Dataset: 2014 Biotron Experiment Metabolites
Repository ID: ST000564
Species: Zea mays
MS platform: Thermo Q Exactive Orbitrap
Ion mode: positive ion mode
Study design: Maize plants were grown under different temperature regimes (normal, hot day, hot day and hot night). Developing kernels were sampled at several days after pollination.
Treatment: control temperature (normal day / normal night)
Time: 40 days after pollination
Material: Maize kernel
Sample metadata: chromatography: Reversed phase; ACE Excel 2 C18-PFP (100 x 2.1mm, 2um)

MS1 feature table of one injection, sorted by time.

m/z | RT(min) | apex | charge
398.242 | 12.65 | 2.1e5 | 1
102.062 | 12.65 | 1.1e5 | -
304.285 | 12.65 | 1.1e5 | 1
393.287 | 12.66 | 1.2e5 | 1
421.317 | 12.66 | 7.2e4 | -
362.327 | 12.67 | 2.0e5 | 1
376.259 | 12.67 | 9.1e4 | -
181.118 | 12.68 | 1.4e5 | 2
102.023 | 12.69 | 1.2e5 | -
94.547 | 12.69 | 1.4e5 | -
193.123 | 12.69 | 1.4e5 | -
476.278 | 12.69 | 1.3e5 | 1
102.056 | 12.70 | 8.0e4 | -
189.607 | 12.70 | 2.0e5 | 2
522.283 | 12.71 | 9.2e4 | -
111.117 | 12.71 | 8.0e5 | 1
102.046 | 12.71 | 9.4e4 | -
217.180 | 12.72 | 3.5e5 | -
209.154 | 12.72 | 7.7e4 | -
169.094 | 12.72 | 7.4e4 | -
82.021 | 12.72 | 1.1e5 | -
179.107 | 12.73 | 2.9e5 | 1
90.507 | 12.74 | 1.0e5 | -
425.291 | 12.74 | 7.8e4 | -
334.235 | 12.75 | 5.8e5 | 1
315.215 | 12.75 | 8.9e4 | -
298.274 | 12.76 | 6.9e5 | 1
312.254 | 12.76 | 1.6e5 | 1
310.259 | 12.76 | 1.2e5 | -
94.546 | 12.78 | 1.4e5 | -
320.256 | 12.78 | 7.6e4 | -
132.035 | 12.79 | 7.9e4 | -
467.317 | 12.79 | 8.8e4 | -
412.777 | 12.79 | 8.4e4 | -
110.522 | 12.80 | 3.7e5 | -
223.169 | 12.80 | 1.2e5 | -
214.253 | 12.80 | 8.3e4 | -
89.507 | 12.80 | 3.4e5 | -
311.126 | 12.81 | 8.8e4 | -
110.522 | 12.82 | 3.9e5 | -
230.248 | 12.82 | 1.6e5 | -
94.547 | 12.82 | 9.2e4 | -
332.220 | 12.82 | 1.1e5 | -
359.172 | 12.83 | 2.2e5 | 2
696.418 | 12.83 | 1.6e5 | 1
499.326 | 12.83 | 8.1e4 | 1
355.284 | 12.83 | 4.5e5 | 1
337.273 | 12.83 | 1.1e5 | -
263.237 | 12.83 | 1.1e5 | 1
701.373 | 12.84 | 2.8e5 | 1
278.639 | 12.84 | 1.7e5 | 2
540.307 | 12.84 | 1.1e5 | -
104.108 | 12.84 | 6.5e5 | 1
518.325 | 12.85 | 8.8e5 | 1
198.185 | 12.85 | 1.8e5 | 1
236.222 | 12.86 | 7.2e5 | 1
516.280 | 12.86 | 1.6e5 | 1
255.583 | 12.86 | 1.5e5 | 2
260.121 | 12.86 | 1.2e5 | -
418.221 | 12.86 | 8.5e4 | -
271.146 | 12.86 | 7.7e4 | -
241.178 | 12.87 | 9.4e5 | 1
244.227 | 12.87 | 2.0e5 | -
475.272 | 12.87 | 1.3e5 | -
522.282 | 12.87 | 1.2e5 | 1
505.182 | 12.87 | 9.3e4 | 1
228.612 | 12.87 | 8.0e4 | -
281.138 | 12.87 | 7.6e5 | 1
208.099 | 12.87 | 2.4e5 | 2
276.096 | 12.87 | 1.3e5 | 2
476.264 | 12.87 | 7.5e4 | -
227.082 | 12.87 | 6.9e4 | -
299.149 | 12.88 | 4.5e5 | 1
434.186 | 12.88 | 2.3e5 | 2
165.076 | 12.88 | 2.0e5 | -
397.202 | 12.88 | 1.7e5 | -
113.036 | 12.88 | 1.4e5 | -
499.165 | 12.88 | 1.2e5 | -
531.275 | 12.88 | 9.6e4 | 1
277.096 | 12.88 | 9.3e4 | 2
474.269 | 12.88 | 7.5e5 | -
515.275 | 12.88 | 5.2e5 | -
135.081 | 12.88 | 5.1e5 | -
867.374 | 12.88 | 3.0e5 | 1
446.255 | 12.88 | 3.0e5 | 1
458.254 | 12.88 | 2.5e5 | 1
846.444 | 12.88 | 2.4e5 | 1
256.601 | 12.88 | 1.4e5 | 2
111.538 | 12.88 | 9.4e4 | -
110.522 | 12.89 | 3.6e5 | -
219.139 | 12.89 | 1.7e5 | -
502.280 | 12.89 | 1.1e5 | 1
89.507 | 12.89 | 2.7e5 | -
281.248 | 12.89 | 2.2e5 | 1
299.259 | 12.90 | 3.0e5 | 1
90.507 | 12.90 | 1.0e5 | -
186.186 | 12.90 | 9.7e4 | -
83.077 | 12.90 | 6.9e4 | -
83.053 | 12.90 | 1.4e5 | -
269.211 | 12.90 | 1.1e5 | -
83.041 | 12.92 | 1.6e5 | -
89.507 | 12.93 | 2.8e5 | -
334.235 | 12.94 | 2.5e5 | -
314.269 | 12.94 | 1.5e5 | 1
312.254 | 12.94 | 1.3e5 | 1
83.053 | 12.94 | 1.2e5 | -
336.251 | 12.94 | 1.1e5 | -
318.300 | 12.96 | 3.7e5 | 1
89.507 | 12.96 | 3.0e5 | -
90.507 | 12.96 | 1.1e5 | -
82.023 | 12.96 | 1.3e5 | -
83.082 | 12.97 | 1.2e5 | -
94.546 | 12.97 | 1.1e5 | -
83.081 | 12.98 | 1.3e5 | -
89.507 | 12.99 | 3.0e5 | -
110.522 | 13.00 | 3.7e5 | -
478.293 | 13.01 | 8.2e5 | 1
258.624 | 13.01 | 1.1e5 | -
500.275 | 13.01 | 1.1e5 | -
90.507 | 13.01 | 9.6e4 | -
494.324 | 13.01 | 1.6e5 | 1
359.674 | 13.01 | 7.3e4 | -
355.284 | 13.02 | 4.0e5 | 1
263.237 | 13.02 | 1.3e5 | 1
554.274 | 13.02 | 7.1e4 | 1
701.373 | 13.03 | 2.6e5 | 1
359.171 | 13.03 | 1.8e5 | -
696.418 | 13.03 | 1.9e5 | 1
337.273 | 13.04 | 1.9e5 | -
83.042 | 13.04 | 8.4e4 | -
102.023 | 13.05 | 7.9e4 | -
231.159 | 13.06 | 8.9e4 | -
531.269 | 13.06 | 6.9e4 | 1
281.248 | 13.07 | 2.1e5 | 1
113.036 | 13.07 | 7.0e4 | -
299.258 | 13.07 | 4.4e5 | 1
317.268 | 13.07 | 1.2e5 | 1
94.546 | 13.07 | 1.2e5 | -
219.138 | 13.09 | 1.7e5 | -
110.522 | 13.09 | 3.8e5 | -
335.219 | 13.10 | 1.7e5 | 1
132.035 | 13.10 | 8.9e4 | -
141.072 | 13.10 | 8.5e4 | -
102.007 | 13.10 | 7.9e4 | -
94.547 | 13.11 | 1.0e5 | -
89.507 | 13.13 | 3.1e5 | -
250.119 | 13.14 | 6.5e5 | 1
82.023 | 13.14 | 8.5e4 | -
90.507 | 13.15 | 9.2e4 | -
258.624 | 13.16 | 1.3e5 | 2
279.137 | 13.16 | 8.2e4 | -
110.522 | 13.17 | 3.3e5 | -
500.275 | 13.17 | 1.7e5 | 1
509.288 | 13.18 | 1.0e5 | -
333.204 | 13.18 | 7.0e4 | -
83.053 | 13.18 | 1.1e5 | -
94.546 | 13.18 | 1.0e5 | -
83.041 | 13.18 | 8.8e4 | -
82.023 | 13.19 | 7.2e4 | -
205.159 | 13.19 | 8.1e4 | -
280.149 | 13.21 | 1.5e5 | -
295.227 | 13.21 | 2.3e5 | 1
522.346 | 13.21 | 1.9e5 | 1
83.081 | 13.21 | 1.2e5 | -
332.220 | 13.21 | 1.0e5 | 1
197.190 | 13.21 | 8.8e4 | -
277.216 | 13.24 | 7.6e4 | -
141.091 | 13.25 | 9.6e4 | -
335.100 | 13.25 | 9.3e5 | 1
239.128 | 13.25 | 3.0e5 | 1
209.154 | 13.25 | 2.0e5 | 1
174.068 | 13.25 | 8.0e4 | -
217.123 | 13.26 | 9.6e4 | -
295.191 | 13.27 | 1.6e5 | -
316.225 | 13.27 | 1.2e5 | -
194.118 | 13.28 | 7.8e4 | -
110.522 | 13.29 | 3.1e5 | -
94.546 | 13.29 | 1.2e5 | -
280.264 | 13.30 | 2.5e5 | 1
320.256 | 13.30 | 1.7e5 | -
183.081 | 13.32 | 6.9e5 | 1
82.023 | 13.32 | 8.4e4 | -
83.081 | 13.33 | 1.2e5 | -
237.185 | 13.33 | 8.0e4 | -
287.633 | 13.34 | 1.8e5 | 2
176.139 | 13.35 | 9.5e4 | -
90.527 | 13.35 | 9.8e5 | -
249.221 | 13.35 | 1.3e5 | 1
610.309 | 13.35 | 1.0e5 | 1
294.243 | 13.37 | 1.5e5 | 1
132.035 | 13.37 | 6.9e4 | -
280.149 | 13.37 | 3.0e5 | -
94.547 | 13.37 | 8.3e4 | -
315.253 | 13.38 | 1.1e5 | 1
300.290 | 13.38 | 7.8e4 | -
454.293 | 13.38 | 7.6e4 | -
297.242 | 13.39 | 1.4e5 | 1
82.023 | 13.41 | 7.5e4 | -
83.053 | 13.42 | 1.2e5 | -
214.217 | 13.43 | 3.9e5 | -
90.507 | 13.43 | 8.3e4 | -
156.042 | 13.44 | 1.3e5 | -
269.211 | 13.46 | 3.0e5 | 1
231.211 | 13.46 | 1.1e5 | -
132.035 | 13.46 | 8.1e4 | -
313.274 | 13.48 | 8.9e4 | 1
113.036 | 13.48 | 6.9e4 | -
110.522 | 13.48 | 3.0e5 | -
83.053 | 13.50 | 1.2e5 | -
398.762 | 13.51 | 7.0e4 | -
292.225 | 13.51 | 7.0e4 | -
81.521 | 13.52 | 1.0e6 | -
83.042 | 13.52 | 1.1e5 | -
94.546 | 13.52 | 8.2e4 | -
167.071 | 13.53 | 3.1e5 | -
83.081 | 13.54 | 1.3e5 | -
90.507 | 13.55 | 8.9e4 | -
201.204 | 13.56 | 1.8e5 | -
83.053 | 13.57 | 1.2e5 | -
454.293 | 13.58 | 6.0e5 | 1
111.541 | 13.58 | 2.2e5 | -
476.275 | 13.58 | 7.4e4 | -
81.521 | 13.59 | 8.9e5 | -
89.507 | 13.59 | 2.5e5 | -
127.112 | 13.60 | 1.3e5 | -
467.316 | 13.60 | 1.3e5 | 1
215.164 | 13.60 | 1.2e5 | 1
90.507 | 13.60 | 7.7e4 | -
459.356 | 13.61 | 6.9e4 | -
110.522 | 13.63 | 3.3e5 | -
311.222 | 13.63 | 1.1e5 | -
507.270 | 13.63 | 7.0e4 | 1
90.527 | 13.63 | 7.5e5 | -
485.287 | 13.63 | 1.2e5 | -
83.081 | 13.64 | 1.3e5 | -
394.329 | 13.64 | 9.7e4 | -
155.107 | 13.65 | 8.7e4 | -
372.348 | 13.65 | 6.9e4 | -
81.521 | 13.66 | 8.6e5 | -
149.023 | 13.66 | 1.6e5 | -
333.204 | 13.66 | 9.7e4 | -
279.159 | 13.66 | 2.9e5 | 1
167.034 | 13.66 | 1.5e5 | -
249.185 | 13.66 | 1.2e5 | 1
335.219 | 13.67 | 2.1e5 | 1
302.305 | 13.67 | 7.4e4 | -
293.211 | 13.68 | 8.6e4 | -
110.522 | 13.68 | 3.1e5 | -
355.286 | 13.68 | 9.1e4 | 1
539.319 | 13.69 | 8.6e4 | 1
315.123 | 13.69 | 7.7e4 | -
81.521 | 13.70 | 8.2e5 | -
337.105 | 13.70 | 7.6e5 | 1
149.060 | 13.70 | 2.2e5 | 1
313.236 | 13.71 | 3.0e5 | 1
307.224 | 13.71 | 1.1e5 | 1
291.253 | 13.71 | 1.0e5 | 1
308.280 | 13.72 | 1.3e5 | -
292.225 | 13.72 | 1.2e5 | -
279.232 | 13.72 | 3.9e5 | 1
435.252 | 13.73 | 8.5e4 | -
270.243 | 13.73 | 6.9e4 | -
457.304 | 13.74 | 3.5e5 | 1
111.541 | 13.74 | 2.0e5 | -
444.309 | 13.74 | 9.4e4 | -
132.035 | 13.74 | 7.1e4 | -
89.507 | 13.75 | 2.9e5 | -
90.507 | 13.75 | 1.1e5 | -
499.315 | 13.76 | 1.3e5 | -
269.209 | 13.79 | 3.4e5 | 1
83.041 | 13.79 | 1.4e5 | -
412.777 | 13.79 | 1.0e5 | -
90.527 | 13.79 | 6.7e5 | -
247.227 | 13.79 | 2.7e5 | 1
170.097 | 13.79 | 1.3e5 | -
83.053 | 13.84 | 1.4e5 | -
518.323 | 13.84 | 4.4e5 | 1
288.160 | 13.86 | 1.2e5 | 2
316.284 | 13.86 | 1.0e5 | 1
354.311 | 13.86 | 4.8e5 | 1
334.215 | 13.87 | 9.8e4 | -
132.035 | 13.87 | 7.0e4 | -
271.227 | 13.87 | 2.0e5 | 1
81.521 | 13.88 | 6.0e5 | -
90.507 | 13.88 | 9.5e4 | -
335.219 | 13.88 | 1.3e5 | 1
240.232 | 13.91 | 2.1e5 | 1
251.070 | 13.92 | 8.4e4 | -
279.102 | 13.92 | 1.7e5 | -
90.507 | 13.92 | 9.0e4 | -
291.193 | 13.92 | 8.3e4 | -
83.081 | 13.93 | 1.4e5 | -
83.041 | 13.93 | 8.5e4 | -
81.521 | 13.94 | 5.8e5 | -
89.507 | 13.94 | 3.6e5 | -
83.041 | 13.96 | 1.4e5 | -
204.138 | 13.97 | 2.1e5 | 1
83.053 | 13.97 | 1.5e5 | -
83.081 | 13.97 | 1.3e5 | -
110.522 | 13.98 | 4.0e5 | -
331.236 | 13.98 | 8.9e4 | -
132.035 | 13.98 | 8.5e4 | -
309.254 | 13.98 | 8.3e4 | -
158.964 | 13.99 | 7.9e4 | -
90.527 | 14.00 | 5.0e5 | -
83.041 | 14.00 | 1.5e5 | -
90.507 | 14.01 | 9.2e4 | -
445.335 | 14.01 | 8.5e4 | 1
81.521 | 14.02 | 6.0e5 | -
334.215 | 14.02 | 7.9e4 | -
83.081 | 14.03 | 1.5e5 | -
445.257 | 14.03 | 1.0e5 | 1
373.271 | 14.03 | 8.4e4 | -
270.243 | 14.04 | 7.3e4 | -
522.356 | 14.04 | 3.3e5 | 1
221.154 | 14.04 | 7.6e4 | -
81.521 | 14.05 | 4.5e5 | -
308.089 | 14.05 | 1.8e5 | 1
158.964 | 14.05 | 8.3e4 | -
235.169 | 14.06 | 9.0e4 | -
243.135 | 14.06 | 8.2e4 | -
209.154 | 14.07 | 1.7e5 | 1
255.232 | 14.07 | 8.1e4 | -
81.521 | 14.09 | 4.6e5 | -
272.259 | 14.10 | 9.9e4 | -
90.507 | 14.10 | 9.4e4 | -
83.081 | 14.10 | 1.5e5 | -
83.041 | 14.13 | 1.5e5 | -
89.507 | 14.13 | 3.6e5 | -
277.216 | 14.14 | 7.2e4 | -
83.081 | 14.15 | 1.5e5 | -
81.521 | 14.16 | 4.3e5 | -
83.069 | 14.16 | 1.6e5 | -
89.507 | 14.18 | 3.8e5 | -
269.211 | 14.18 | 1.9e5 | 1
110.522 | 14.19 | 4.2e5 | -
90.507 | 14.20 | 9.0e4 | -
349.234 | 14.21 | 7.4e4 | -
83.041 | 14.22 | 1.6e5 | -
83.082 | 14.22 | 9.6e4 | -
89.507 | 14.24 | 3.9e5 | -
83.081 | 14.26 | 1.7e5 | -
132.035 | 14.26 | 9.5e4 | -
249.185 | 14.27 | 1.1e5 | 1
81.521 | 14.28 | 3.5e5 | -
363.220 | 14.28 | 1.0e5 | -
295.227 | 14.28 | 5.1e5 | 1
89.507 | 14.29 | 3.9e5 | -
90.527 | 14.29 | 3.2e5 | -
317.209 | 14.29 | 6.9e4 | -
81.521 | 14.29 | 2.9e5 | -
83.041 | 14.29 | 1.8e5 | -
83.069 | 14.29 | 1.7e5 | -
83.053 | 14.30 | 1.4e5 | -
83.081 | 14.31 | 1.7e5 | -
255.232 | 14.31 | 9.9e4 | -
634.452 | 14.31 | 9.3e4 | -
590.426 | 14.32 | 1.3e5 | -
221.117 | 14.33 | 7.5e5 | 1
277.180 | 14.33 | 3.5e5 | 1
81.521 | 14.33 | 2.9e5 | -
294.207 | 14.33 | 2.9e5 | -
203.107 | 14.33 | 1.1e5 | -
235.169 | 14.34 | 9.9e5 | 1
89.507 | 14.34 | 3.5e5 | -
90.507 | 14.34 | 9.0e4 | -
132.035 | 14.36 | 9.1e4 | -
81.521 | 14.37 | 2.8e5 | -
110.522 | 14.38 | 4.6e5 | -
90.507 | 14.38 | 9.8e4 | -
294.243 | 14.38 | 1.3e5 | -
89.507 | 14.39 | 4.1e5 | -
312.253 | 14.39 | 1.2e5 | -
320.256 | 14.40 | 2.2e5 | 1
490.788 | 14.40 | 1.4e5 | -
356.327 | 14.40 | 6.8e4 | -
298.274 | 14.41 | 1.8e5 | 1
233.190 | 14.41 | 1.3e5 | 1
195.102 | 14.42 | 1.7e5 | 1
280.264 | 14.42 | 1.2e5 | 1
83.054 | 14.42 | 9.0e4 | -
220.178 | 14.42 | 1.8e5 | -
218.154 | 14.42 | 1.3e5 | -
90.507 | 14.42 | 9.5e4 | -
161.096 | 14.42 | 6.9e4 | -
132.035 | 14.43 | 8.1e4 | -
83.053 | 14.44 | 2.0e5 | -
83.045 | 14.44 | 8.1e4 | -
101.060 | 14.44 | 7.4e4 | -
83.071 | 14.44 | 7.3e4 | -
551.355 | 14.46 | 7.0e4 | -
490.287 | 14.47 | 2.1e5 | -
507.330 | 14.47 | 1.4e5 | 1
83.077 | 14.47 | 7.8e4 | -
546.400 | 14.48 | 1.4e5 | 1
499.275 | 14.48 | 1.0e5 | 1
89.507 | 14.48 | 4.1e5 | -
83.080 | 14.48 | 1.6e5 | -
132.035 | 14.49 | 9.8e4 | -
90.507 | 14.49 | 9.3e4 | -
